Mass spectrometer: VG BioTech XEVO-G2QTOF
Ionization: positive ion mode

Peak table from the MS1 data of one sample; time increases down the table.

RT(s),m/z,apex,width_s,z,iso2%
469,128.105,1.2e2,2,-,-
469,149.926,1.3e2,3,-,-
470,131.532,2.3e2,5,-,-
470,151.037,1.2e2,5,-,-
470,163.036,1.9e2,6,-,-
470,143.039,1.6e2,1,-,-
470,251.198,2.7e2,6,-,-
470,112.518,1.9e2,2,-,-
470,157.994,1.6e2,4,-,-
470,197.153,1.3e2,9,-,-
470,154.990,1.2e2,4,-,-
471,141.984,2.4e2,2,-,-
471,141.981,2.0e2,5,-,-
471,153.126,1.6e2,2,-,-
472,169.976,2.1e2,3,-,-
472,148.061,1.8e2,9,-,-
472,318.290,2.0e2,1,-,-
472,195.133,1.5e2,2,-,-
472,184.983,3.9e2,2,-,-
472,213.188,2.4e2,2,-,-
472,1000.067,1.4e2,6,-,-
472,94.043,1.3e2,5,-,-
472,182.957,1.3e2,2,-,-
472,307.166,1.2e2,9,-,-
473,251.201,2.3e2,3,-,-
473,130.967,1.8e2,4,-,-
473,181.160,1.3e2,2,-,-
473,112.517,2.4e2,2,-,-
473,130.051,2.0e2,2,-,-
474,111.521,2.7e2,2,-,-
474,199.166,1.4e2,2,-,-
474,141.984,2.3e2,2,-,-
474,169.980,1.5e2,7,-,-
474,223.989,1.4e2,3,-,-
474,156.990,2.8e2,3,-,-
474,190.955,1.7e2,4,-,-
474,213.183,1.5e2,1,-,-
474,128.952,1.4e2,2,-,-
475,188.959,1.8e2,2,-,-
475,90.503,2.5e2,8,-,-
475,142.121,2.2e2,2,-,-
476,130.048,2.4e2,3,-,-
476,148.059,2.3e2,6,-,-
476,149.929,1.9e2,1,-,-
476,999.804,1.6e2,2,-,-
476,102.034,1.9e2,2,-,-
476,163.039,2.3e2,6,-,-
476,113.017,2.1e2,4,-,-
476,112.514,2.0e2,1,-,-
476,141.984,1.4e2,6,-,-
476,171.147,1.3e2,1,-,-
477,225.183,1.3e2,6,-,-
477,143.037,1.8e2,5,-,-
477,224.163,4.1e2,17,-,-
477,94.043,1.2e2,2,-,-
477,279.235,1.5e2,3,-,-
477,156.986,1.2e2,3,-,-
479,142.124,2.0e2,4,-,-
479,140.993,1.4e2,3,-,-
479,149.930,1.5e2,6,-,-
479,90.506,2.9e2,7,-,-
480,128.950,1.4e2,3,-,-
480,186.980,2.9e2,6,-,-
480,139.991,1.8e2,3,-,-
480,171.148,1.4e2,2,-,-
481,143.959,1.2e2,1,-,-
481,126.970,1.5e2,1,-,-
481,169.979,1.8e2,2,-,-
481,269.212,2.5e2,2,-,-
481,188.957,2.2e2,3,-,-
481,199.170,1.9e2,2,-,-
482,130.005,2.8e2,3,-,-
482,130.963,1.3e2,4,-,-
482,142.120,1.7e2,3,-,-
482,153.128,2.2e2,4,-,-
482,131.534,1.8e2,3,-,-
482,140.995,1.6e2,3,-,-
483,110.020,2.5e2,3,-,-
483,148.059,2.1e2,2,-,-
483,130.009,2.5e2,1,-,-
483,141.982,1.3e2,3,-,-
483,169.976,2.5e2,2,-,-
483,156.987,1.8e2,2,-,-
484,281.246,3.3e2,4,-,-
484,111.518,2.0e2,2,-,-
484,279.234,1.6e2,2,-,-
484,163.039,2.4e2,1,-,-
484,357.307,2.3e2,3,-,-
484,182.961,2.2e2,5,-,-
484,223.988,1.3e2,5,-,-
484,297.245,1.2e2,2,-,-
484,295.224,2.1e2,2,-,-
484,112.515,1.4e2,2,-,-
484,251.202,1.4e2,2,-,-
485,184.081,2.0e2,3,-,-
486,188.961,1.7e2,3,-,-
486,102.011,1.6e2,2,-,-
486,94.046,1.4e2,5,-,-
486,491.251,1.2e2,2,-,-
486,128.950,1.3e2,4,-,-
487,111.521,4.0e2,14,-,-
487,227.201,1.4e2,3,-,-
487,129.127,3.1e2,3,-,-
487,431.231,1.6e2,4,-,-
487,90.508,2.8e2,3,-,-
487,147.933,1.5e2,4,-,-
487,171.146,1.4e2,4,-,-
487,128.954,1.4e2,3,-,-
487,153.126,1.3e2,4,-,-
489,387.194,1.2e2,3,-,-
490,106.086,2.1e2,1,-,-
490,184.977,1.7e2,3,-,-
490,188.955,1.8e2,6,-,-
490,190.956,1.7e2,3,-,-
490,94.043,1.3e2,4,-,-
490,110.019,2.5e2,4,-,-
490,279.234,2.4e2,3,-,-
490,130.007,2.3e2,3,-,-
490,113.017,1.5e2,6,-,-
490,140.997,1.3e2,5,-,-
490,89.509,1.2e2,1,-,-
491,295.227,2.0e2,3,-,-
491,102.033,1.3e2,2,-,-
491,223.988,2.2e2,1,-,-
492,147.930,1.8e2,2,-,-
492,167.142,1.7e2,2,-,-
492,149.930,1.6e2,7,-,-
492,325.241,1.5e2,1,-,-
492,176.090,1.3e2,1,-,-
492,186.978,2.8e2,2,-,-
492,142.118,1.8e2,6,-,-
492,140.995,1.2e2,2,-,-
493,227.200,1.3e2,2,-,-
493,139.987,4.0e2,2,-,-
493,184.989,3.8e2,2,-,-
493,163.040,2.2e2,4,-,-
493,112.518,2.0e2,8,-,-
493,447.246,2.0e2,1,-,-
493,269.208,1.6e2,3,-,-
493,141.982,1.3e2,2,-,-
493,447.253,1.4e2,2,-,-
493,336.266,2.2e2,2,-,-
493,153.127,1.2e2,2,-,-
494,251.200,1.9e2,3,-,-
494,156.990,2.7e2,2,-,-
494,113.017,2.7e2,2,-,-
494,169.974,2.3e2,3,-,-
494,142.123,1.8e2,7,-,-
495,149.928,2.3e2,2,-,-
495,111.524,2.0e2,2,-,-
495,188.955,1.8e2,1,-,-
495,94.044,1.4e2,1,-,-
495,186.983,2.9e2,1,-,-
496,184.983,4.0e2,4,-,-
496,227.203,1.8e2,2,-,-
496,128.950,1.3e2,3,-,-
496,158.961,2.9e2,5,-,-
496,309.210,1.5e2,2,-,-
496,128.106,1.4e2,7,-,-
496,171.150,1.2e2,3,-,-
496,224.163,3.9e2,6,-,-
496,485.206,2.0e2,2,-,-
496,141.984,1.6e2,5,-,-
497,176.091,1.4e2,5,-,-
497,188.958,1.6e2,2,-,-
497,153.127,1.2e2,3,-,-
497,199.169,1.9e2,5,-,-
497,149.929,1.3e2,3,-,-
497,111.114,1.3e2,2,-,-
498,112.518,2.8e2,2,-,-
498,279.235,1.9e2,2,-,-
498,163.039,1.8e2,5,-,-
499,297.243,1.6e2,5,-,-
499,110.022,1.2e2,3,-,-
500,130.049,2.7e2,4,-,-
500,309.200,1.3e2,4,-,-
500,139.991,2.5e2,2,-,-
500,90.506,3.2e2,5,-,-
500,147.928,1.2e2,4,-,-
501,188.957,1.5e2,5,-,-
501,309.209,1.4e2,2,-,-
501,190.958,1.8e2,5,-,-
501,151.035,1.5e2,5,-,-
501,141.987,1.2e2,2,-,-
501,224.163,3.5e2,6,-,-
501,158.002,3.4e2,4,-,-
501,111.117,2.6e2,2,-,-
501,429.240,1.9e2,6,-,-
501,142.120,1.9e2,2,-,-
501,336.270,2.1e2,4,-,-
502,112.517,1.7e2,5,-,-
502,213.186,1.4e2,2,-,-
502,140.994,1.5e2,1,-,-
503,295.226,2.1e2,3,-,-
503,110.022,1.6e2,3,-,-
503,281.248,2.5e2,4,-,-
503,131.534,1.9e2,2,-,-
503,227.200,1.7e2,1,-,-
503,447.248,3.0e2,4,-,-
503,279.232,2.8e2,5,-,-
503,91.502,2.3e2,3,-,-
503,149.928,1.6e2,4,-,-
503,153.127,1.2e2,3,-,-
504,111.525,2.4e2,2,-,-
504,130.007,1.9e2,3,-,-
504,353.266,2.5e2,2,-,-
504,140.997,1.5e2,2,-,-
504,251.199,1.4e2,3,-,-
505,169.979,1.2e2,6,-,-
505,337.272,3.5e2,2,-,-
505,147.928,1.8e2,4,-,-
506,281.255,1.7e2,3,-,-
506,141.982,1.5e2,4,-,-
506,185.153,1.2e2,7,-,-
506,165.982,1.3e2,9,-,-
506,130.967,1.2e2,2,-,-
506,148.060,1.8e2,6,-,-
506,429.242,1.7e2,6,-,-
507,130.052,1.7e2,4,-,-
507,112.520,1.6e2,4,-,-
507,223.990,1.5e2,4,-,-
507,297.251,1.4e2,3,-,-
509,94.044,2.5e2,3,-,-
509,141.982,1.6e2,3,-,-
509,199.167,1.5e2,4,-,-
509,142.122,1.9e2,4,-,-
509,158.002,4.0e2,14,-,-
509,130.049,2.1e2,4,-,-
510,130.010,1.6e2,4,-,-
510,447.258,1.8e2,6,-,-
510,163.042,1.8e2,4,-,-
510,106.086,1.4e2,4,-,-
510,182.960,1.5e2,2,-,-
511,213.148,3.0e2,2,-,-
511,476.281,1.4e2,6,-,-
511,518.308,1.5e2,1,-,-
511,181.122,3.3e2,4,-,-
511,130.052,1.6e2,2,-,-
511,190.956,1.6e2,2,-,-
512,337.267,2.9e2,7,-,-
512,181.120,1.7e2,4,-,-
512,447.247,2.1e2,2,-,-
512,519.337,1.7e2,4,-,-
512,227.200,1.7e2,9,-,-
512,90.505,3.3e2,7,-,-
512,128.951,1.2e2,4,-,-
512,132.530,1.6e2,1,-,-
513,518.325,3.3e2,1,-,-
513,141.981,1.5e2,2,-,-
513,94.045,1.3e2,2,-,-
513,213.183,1.4e2,2,-,-
513,284.909,1.4e2,4,-,-
513,213.144,1.3e2,2,-,-
513,113.015,3.6e2,1,-,-
513,130.049,1.9e2,2,-,-
513,279.232,3.5e2,11,-,-
513,91.503,2.0e2,2,-,-
514,112.517,1.8e2,3,-,-
514,130.006,1.8e2,8,-,-
514,188.960,1.6e2,4,-,-
514,337.273,4.2e2,4,-,-
514,518.329,2.2e2,2,-,-
514,160.097,1.6e2,2,-,-
514,381.079,1.4e2,5,-,-
514,85.075,1.3e2,3,-,-
514,142.121,2.9e2,3,-,-
514,336.257,2.0e2,2,-,-
514,353.264,1.5e2,3,-,-
514,141.980,1.4e2,2,-,-
514,169.085,1.4e2,2,-,-
515,335.200,1.4e2,2,-,-
515,141.986,1.4e2,5,-,-
515,112.519,2.0e2,5,-,-
515,139.987,3.7e2,1,-,-
515,91.501,1.7e2,2,-,-
516,353.271,1.4e2,1,-,-
516,224.161,2.4e2,2,-,-
516,336.263,3.2e2,1,-,-
516,186.980,2.4e2,8,-,-
516,195.171,1.4e2,5,-,-
516,140.993,2.4e2,1,-,-
517,281.251,3.5e2,3,-,-
517,336.260,2.1e2,3,-,-
517,148.057,1.9e2,6,-,-
517,337.279,1.8e2,3,-,-
517,297.250,1.4e2,4,-,-
517,153.126,1.2e2,4,-,-
517,213.183,1.4e2,4,-,-
519,112.519,3.8e2,2,-,-
519,293.209,2.0e2,3,-,-
519,110.021,1.9e2,5,-,-
519,335.192,1.6e2,3,-,-
519,131.533,1.4e2,2,-,-
519,130.006,2.6e2,4,-,-
519,188.958,1.5e2,4,-,-
519,429.244,1.3e2,5,-,-
519,279.239,1.3e2,6,-,-
519,163.038,3.3e2,1,-,-
519,227.200,2.5e2,6,-,-
519,186.983,1.9e2,4,-,-
519,147.933,1.3e2,3,-,-
520,149.930,1.5e2,3,-,-
520,381.073,1.3e2,2,-,-
520,253.220,1.2e2,1,-,-
520,251.200,1.8e2,1,-,-
520,115.963,1.3e2,2,-,-
520,169.084,1.4e2,4,-,-
520,199.170,1.6e2,2,-,-
520,143.961,1.4e2,1,-,-
520,178.989,1.3e2,2,-,-
521,158.960,3.0e2,3,1,-
521,147.929,1.5e2,3,-,-
521,187.125,1.2e2,1,-,-
521,113.016,2.4e2,5,-,-
521,297.243,2.4e2,10,-,-
521,101.070,2.1e2,1,-,-
521,130.047,1.9e2,2,-,-
522,337.277,2.4e2,4,-,-
522,130.007,2.2e2,1,-,-
522,158.116,1.4e2,3,-,-
522,131.535,1.8e2,3,-,-
522,338.278,1.6e2,1,-,-
523,223.987,1.9e2,6,-,-
523,518.323,3.3e2,2,1,-
523,157.999,2.3e2,3,-,-
523,336.262,2.1e2,2,-,-
523,171.149,2.0e2,2,-,-
523,176.086,1.3e2,3,-,-
523,158.963,2.2e2,2,-,-
523,251.203,1.2e2,2,-,-
523,281.242,1.6e2,2,-,-
524,141.982,2.0e2,3,-,-
524,131.530,1.5e2,1,-,-
524,142.120,2.4e2,2,-,-
524,153.129,1.2e2,3,-,-
524,518.323,1.7e2,1,-,-
524,199.171,1.4e2,2,-,-
524,279.222,2.0e2,3,-,-
524,101.072,1.4e2,2,-,-
525,281.251,2.2e2,2,-,-
525,148.060,2.1e2,3,-,-
525,186.980,4.0e2,2,-,-
525,279.233,3.8e2,4,-,-
525,337.273,3.2e2,4,-,-
525,141.986,1.5e2,2,-,-
525,188.958,1.8e2,1,-,-
525,128.105,1.5e2,1,-,-
525,112.518,2.8e2,2,-,-
525,94.045,2.4e2,2,-,-
525,190.960,2.0e2,2,-,-
525,151.034,1.5e2,3,-,-
525,355.102,1.2e2,3,-,-
526,156.990,2.2e2,2,-,-
526,91.501,1.5e2,2,-,-
526,158.002,2.9e2,2,-,-
526,143.042,1.6e2,2,-,-
526,182.961,1.5e2,5,-,-
526,157.994,1.3e2,2,-,-
527,111.520,3.3e2,2,-,-
527,169.084,1.2e2,1,-,-
527,90.509,2.4e2,1,-,-
527,130.007,2.7e2,4,-,-
527,227.201,2.2e2,3,-,-
528,139.985,3.0e2,3,-,-
528,153.129,1.3e2,5,-,-
528,140.995,1.7e2,6,-,-
528,336.256,1.4e2,5,-,-
528,147.074,1.3e2,3,-,-
530,148.058,2.0e2,4,-,-
530,94.043,1.5e2,3,-,-
530,353.208,1.4e2,2,-,-
530,131.533,2.0e2,4,-,-
530,111.518,1.6e2,4,-,-
530,149.931,1.8e2,7,-,-
531,158.000,3.3e2,1,-,-
531,110.019,2.6e2,2,-,-
531,112.520,2.2e2,2,-,-
531,147.933,1.8e2,2,-,-
531,279.223,1.4e2,2,-,-
531,141.984,2.0e2,4,-,-
532,142.121,2.2e2,5,-,-
532,85.076,1.3e2,2,-,-
532,223.986,1.3e2,3,-,-
532,169.082,1.2e2,1,-,-
532,126.970,1.2e2,2,-,-
532,148.062,2.3e2,2,-,-
533,158.965,1.7e2,3,-,-
533,151.033,1.3e2,5,-,-
533,113.016,2.7e2,1,-,-
534,281.243,1.8e2,3,-,-
534,160.985,1.3e2,2,-,-
534,337.270,1.9e2,2,-,-
534,227.201,1.7e2,3,-,-
534,381.079,1.5e2,2,-,-
534,116.068,1.4e2,2,-,-
534,142.122,2.9e2,4,-,-
535,142.119,1.8e2,2,-,-
535,227.206,1.3e2,2,-,-
535,91.501,1.4e2,2,-,-
535,140.995,1.9e2,7,-,-
